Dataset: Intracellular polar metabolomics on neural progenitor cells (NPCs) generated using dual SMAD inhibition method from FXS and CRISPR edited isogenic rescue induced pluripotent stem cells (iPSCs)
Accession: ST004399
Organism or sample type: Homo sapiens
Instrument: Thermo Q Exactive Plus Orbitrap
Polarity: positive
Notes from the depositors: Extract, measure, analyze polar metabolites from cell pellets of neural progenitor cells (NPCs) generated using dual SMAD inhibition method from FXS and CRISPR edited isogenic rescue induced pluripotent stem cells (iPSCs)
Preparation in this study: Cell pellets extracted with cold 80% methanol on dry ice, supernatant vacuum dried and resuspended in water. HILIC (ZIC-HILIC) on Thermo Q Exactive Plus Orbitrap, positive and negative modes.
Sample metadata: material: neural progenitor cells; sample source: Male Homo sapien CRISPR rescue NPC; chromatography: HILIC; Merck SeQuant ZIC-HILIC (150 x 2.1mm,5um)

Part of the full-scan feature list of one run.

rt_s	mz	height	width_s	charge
248	132.121	8.2e4	42	-
248	154.050	5.9e4	29	-
250	284.206	5.3e5	6	-
250	139.018	3.8e5	21	-
250	278.247	3.7e5	7	-
250	91.055	3.1e5	13	-
250	146.165	2.7e5	6	-
250	97.992	2.7e5	6	-
250	155.154	2.1e5	6	-
250	279.093	1.9e5	33	-
250	474.290	1.6e5	9	-
250	383.217	1.1e5	116	-
250	460.275	9.1e4	17	-
250	416.373	8.8e4	19	-
250	313.175	8.3e4	39	-
250	139.098	7.2e4	10	-
250	284.331	7.2e4	17	-
251	99.056	1.7e5	105	-
251	87.056	9.5e4	156	-
251	206.102	7.1e4	52	-
251	160.061	7.0e4	13	-
253	153.066	1.7e5	140	-
253	118.090	9.0e4	16	-
254	74.061	3.7e5	37	-
254	191.048	1.2e5	24	-
254	160.152	8.8e4	16	-
254	178.108	5.6e4	11	-
256	182.085	1.0e5	109	-
256	227.102	8.7e4	93	-
256	116.144	6.9e4	44	-
256	400.244	6.6e4	17	-
256	119.060	6.5e4	39	-
257	112.040	1.4e5	83	-
257	203.103	1.3e5	29	-
257	339.373	8.7e4	97	-
257	177.066	5.7e4	33	-
259	212.103	1.4e5	39	-
259	94.065	1.2e5	84	-
259	219.134	7.5e4	20	-
260	98.023	1.3e5	14	-
